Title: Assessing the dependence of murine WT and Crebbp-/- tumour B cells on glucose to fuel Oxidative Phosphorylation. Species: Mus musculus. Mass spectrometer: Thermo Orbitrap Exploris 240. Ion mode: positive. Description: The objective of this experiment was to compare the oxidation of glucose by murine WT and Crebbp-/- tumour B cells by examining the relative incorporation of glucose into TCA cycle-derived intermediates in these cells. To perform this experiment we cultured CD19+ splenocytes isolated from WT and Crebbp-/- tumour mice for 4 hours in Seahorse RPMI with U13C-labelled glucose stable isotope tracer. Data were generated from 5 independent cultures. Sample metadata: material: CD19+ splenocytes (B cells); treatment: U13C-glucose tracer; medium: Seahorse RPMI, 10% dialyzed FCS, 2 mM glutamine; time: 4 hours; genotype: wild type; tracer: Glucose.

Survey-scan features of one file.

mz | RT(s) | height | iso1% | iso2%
666.369 | 73 | 1.5e5 | - | -
629.196 | 73 | 1.4e5 | - | -
724.374 | 73 | 1.4e5 | - | -
888.596 | 73 | 1.4e5 | - | -
734.497 | 73 | 1.3e5 | - | -
93.061 | 73 | 8.6e4 | - | -
808.513 | 74 | 7.2e5 | 41 | -
84.286 | 74 | 6.5e5 | - | -
628.197 | 74 | 2.5e5 | 58 | -
773.532 | 74 | 1.6e5 | - | -
703.215 | 74 | 1.5e5 | - | -
89.954 | 74 | 1.3e5 | - | -
634.541 | 74 | 1.1e5 | - | -
871.570 | 74 | 7.8e4 | - | -
753.563 | 75 | 9.3e5 | - | -
70.927 | 75 | 8.4e5 | - | -
698.499 | 75 | 7.4e5 | 50 | 15
684.203 | 75 | 5.3e5 | 64 | -
791.542 | 75 | 5.0e5 | - | -
87.400 | 75 | 3.4e5 | - | -
554.176 | 75 | 3.3e5 | 45 | -
351.243 | 75 | 3.3e5 | 71 | -
538.163 | 75 | 2.9e5 | - | -
629.555 | 75 | 2.7e5 | - | -
630.568 | 75 | 2.4e5 | 41 | -
855.573 | 75 | 2.2e5 | - | -
682.364 | 75 | 2.2e5 | - | -
788.523 | 75 | 2.0e5 | 55 | -
702.214 | 75 | 2.0e5 | - | -
857.587 | 75 | 1.9e5 | - | -
80.503 | 75 | 1.8e5 | - | -
425.775 | 75 | 1.8e5 | - | -
659.288 | 75 | 1.7e5 | - | -
632.547 | 75 | 1.3e5 | - | -
742.540 | 76 | 8.8e5 | - | -
84.397 | 76 | 5.8e5 | - | -
72.815 | 76 | 4.7e5 | - | -
743.534 | 76 | 4.5e5 | - | -
726.536 | 76 | 4.3e5 | - | -
89.843 | 76 | 3.9e5 | - | -
674.463 | 76 | 3.2e5 | 53 | -
648.630 | 76 | 3.1e5 | - | -
371.101 | 76 | 2.7e5 | - | -
721.553 | 76 | 2.7e5 | - | -
83.170 | 76 | 2.6e5 | - | -
738.508 | 76 | 2.2e5 | 71 | -
859.605 | 76 | 2.1e5 | - | -
680.480 | 76 | 2.0e5 | - | -
297.083 | 76 | 1.7e5 | - | -
647.617 | 76 | 1.4e5 | - | -
70.812 | 76 | 1.3e5 | - | -
833.589 | 77 | 7.9e5 | - | -
831.573 | 77 | 5.1e5 | - | -
797.590 | 77 | 4.0e5 | - | -
389.112 | 77 | 3.9e5 | - | -
85.395 | 77 | 3.5e5 | - | -
700.528 | 77 | 3.1e5 | - | -
613.183 | 77 | 2.9e5 | - | -
822.602 | 77 | 2.9e5 | - | -
81.619 | 77 | 2.5e5 | - | -
441.788 | 77 | 2.2e5 | - | -
419.316 | 77 | 1.7e5 | - | -
564.296 | 77 | 1.5e5 | - | -
82.281 | 77 | 1.3e5 | - | -
538.520 | 78 | 6.3e5 | 42 | -
755.542 | 78 | 4.1e5 | - | -
854.570 | 78 | 3.3e5 | - | -
702.544 | 78 | 3.0e5 | - | -
654.317 | 78 | 2.8e5 | - | -
480.158 | 78 | 2.5e5 | - | -
149.023 | 78 | 2.4e5 | - | -
813.659 | 78 | 2.4e5 | - | -
520.509 | 78 | 1.9e5 | - | -
299.258 | 78 | 1.8e5 | - | -
226.995 | 78 | 1.6e5 | - | -
81.395 | 79 | 7.4e5 | - | -
766.575 | 79 | 6.0e5 | - | -
628.552 | 79 | 5.2e5 | - | -
628.183 | 79 | 4.1e5 | - | -
415.342 | 79 | 4.0e5 | - | -
858.601 | 79 | 3.6e5 | - | -
82.956 | 79 | 3.3e5 | - | -
660.578 | 79 | 3.0e5 | 67 | -
89.619 | 79 | 2.7e5 | - | -
463.131 | 79 | 2.7e5 | - | -
686.202 | 79 | 2.7e5 | - | -
468.390 | 79 | 2.5e5 | - | -
424.364 | 79 | 2.4e5 | - | -
87.288 | 79 | 2.4e5 | - | -
504.426 | 79 | 2.4e5 | - | -
772.529 | 79 | 2.4e5 | - | -
602.448 | 79 | 2.3e5 | - | -
823.641 | 79 | 2.3e5 | - | -
782.523 | 79 | 2.3e5 | - | -
758.526 | 79 | 2.2e5 | - | -
805.557 | 79 | 2.2e5 | - | -
778.539 | 79 | 2.1e5 | - | -
184.073 | 79 | 2.1e5 | - | -
300.199 | 79 | 1.9e5 | - | -
82.627 | 79 | 1.9e5 | - | -
646.474 | 79 | 1.7e5 | - | -
727.548 | 79 | 1.7e5 | - | -
85.507 | 79 | 1.6e5 | - | -
92.734 | 79 | 1.3e5 | - | -
445.120 | 79 | 1.2e5 | - | -
649.633 | 79 | 1.1e5 | - | -
830.570 | 79 | 8.1e5 | - | -
84.397 | 79 | 8.1e5 | - | -
87.064 | 79 | 7.5e5 | - | -
90.067 | 79 | 6.9e5 | - | -
772.623 | 79 | 5.7e5 | - | -
87.176 | 79 | 5.7e5 | - | -
89.843 | 79 | 4.8e5 | - | -
705.526 | 79 | 3.1e5 | - | -
81.507 | 79 | 3.0e5 | - | -
89.955 | 79 | 2.6e5 | - | -
770.668 | 79 | 2.4e5 | - | -
103.803 | 79 | 2.3e5 | - | -
87.175 | 79 | 2.3e5 | - | -
650.541 | 79 | 2.3e5 | - | -
528.411 | 79 | 2.3e5 | - | -
716.559 | 79 | 2.3e5 | - | -
690.506 | 79 | 2.3e5 | - | -
380.337 | 79 | 2.3e5 | - | -
790.619 | 79 | 2.2e5 | - | -
87.287 | 79 | 2.2e5 | - | -
678.508 | 79 | 2.1e5 | - | -
512.416 | 79 | 2.0e5 | - | -
824.617 | 79 | 2.0e5 | - | -
556.442 | 79 | 2.0e5 | - | -
297.243 | 79 | 1.8e5 | - | -
817.595 | 79 | 1.7e5 | - | -
263.128 | 79 | 1.6e5 | - | -
809.653 | 79 | 1.5e5 | - | -
738.544 | 79 | 1.2e5 | - | -
376.342 | 80 | 8.8e5 | 26 | -
751.548 | 80 | 8.1e5 | - | -
359.316 | 80 | 7.6e5 | - | -
718.540 | 80 | 7.2e5 | 38 | -
720.553 | 80 | 6.7e5 | - | -
405.321 | 80 | 6.2e5 | - | -
87.400 | 80 | 6.0e5 | - | -
778.575 | 80 | 5.1e5 | 49 | -
84.621 | 80 | 4.7e5 | - | -
402.339 | 80 | 4.7e5 | - | -
772.586 | 80 | 4.5e5 | 47 | -
856.585 | 80 | 4.2e5 | - | -
82.515 | 80 | 3.9e5 | - | -
341.305 | 80 | 3.9e5 | - | -
88.290 | 80 | 3.6e5 | - | -
754.575 | 80 | 3.3e5 | - | -
731.621 | 80 | 3.1e5 | - | -
812.655 | 80 | 3.1e5 | - | -
783.637 | 80 | 2.8e5 | - | -
441.208 | 80 | 2.8e5 | - | -
87.512 | 80 | 2.8e5 | - | -
394.353 | 80 | 2.6e5 | - | -
484.385 | 80 | 2.5e5 | - | -
747.592 | 80 | 2.4e5 | - | -
572.437 | 80 | 2.2e5 | - | -
78.504 | 80 | 2.0e5 | - | -
84.844 | 80 | 2.0e5 | - | -
735.534 | 80 | 2.0e5 | - | -
426.343 | 80 | 1.9e5 | - | -
526.362 | 80 | 1.8e5 | - | -
85.399 | 80 | 1.7e5 | - | -
84.621 | 80 | 1.5e5 | - | -
189.644 | 80 | 1.5e5 | - | -
195.644 | 80 | 1.4e5 | - | -
81.730 | 80 | 1.4e5 | - | -
84.062 | 80 | 1.2e5 | - | -
295.118 | 81 | 8.6e5 | - | -
437.194 | 81 | 7.5e5 | - | -
81.395 | 81 | 7.3e5 | - | -
458.234 | 81 | 6.7e5 | 30 | -
279.159 | 81 | 6.0e5 | - | -
754.539 | 81 | 6.0e5 | - | -
804.554 | 81 | 5.2e5 | - | -
473.265 | 81 | 5.2e5 | - | -
822.638 | 81 | 4.4e5 | - | -
81.619 | 81 | 4.4e5 | - | -
357.300 | 81 | 4.3e5 | - | -
82.956 | 81 | 3.8e5 | - | -
375.311 | 81 | 3.7e5 | - | -
470.369 | 81 | 3.3e5 | - | -
90.179 | 81 | 3.2e5 | - | -
767.578 | 81 | 3.2e5 | - | -
433.353 | 81 | 3.1e5 | - | -
79.290 | 81 | 3.0e5 | - | -
353.266 | 81 | 2.9e5 | - | -
652.542 | 81 | 2.8e5 | - | -
432.212 | 81 | 2.6e5 | - | -
329.005 | 81 | 2.4e5 | - | -
209.154 | 81 | 2.4e5 | - | -
414.228 | 81 | 2.4e5 | - | -
395.277 | 81 | 2.4e5 | - | -
482.406 | 81 | 2.2e5 | - | -
862.633 | 81 | 2.0e5 | - | -
669.547 | 81 | 2.0e5 | - | -
656.583 | 81 | 2.0e5 | - | -
